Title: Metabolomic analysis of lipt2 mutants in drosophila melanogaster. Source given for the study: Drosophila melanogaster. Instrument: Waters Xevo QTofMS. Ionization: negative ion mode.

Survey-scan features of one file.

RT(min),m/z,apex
5.64,142.021,1.4e1
5.64,201.030,7.1e0
5.65,170.834,8.1e0
5.65,168.837,7.1e0
5.65,172.834,5.7e0
5.69,128.007,4.1e0
5.69,59.164,3.0e0
5.70,101.024,9.1e0
5.70,87.049,4.1e0
5.70,145.059,3.0e0
5.70,125.062,2.2e0
5.71,169.050,1.4e1
5.71,115.007,8.2e0
5.74,71.012,2.0e0
5.76,242.972,9.1e0
5.77,114.057,2.0e0
5.78,142.024,1.2e1
5.78,70.945,4.1e0
5.78,105.021,4.1e0
5.79,174.831,7.1e0
5.81,218.007,9.1e0
5.81,102.999,3.0e0
5.83,172.832,1.3e1
5.83,118.919,6.1e0
5.83,192.104,2.0e0
5.84,89.025,8.7e0
5.85,87.043,9.1e0
5.86,128.020,1.0e1
5.86,91.002,4.1e0
5.88,61.017,2.0e0
5.89,299.007,9.1e0
5.90,218.009,1.1e1
5.90,60.016,7.1e0
5.91,128.960,9.9e0
5.95,143.066,3.0e0
5.97,131.074,2.0e0
5.97,118.923,2.0e0
5.99,188.975,1.2e1
5.99,143.070,7.1e0
6.00,338.986,5.2e0
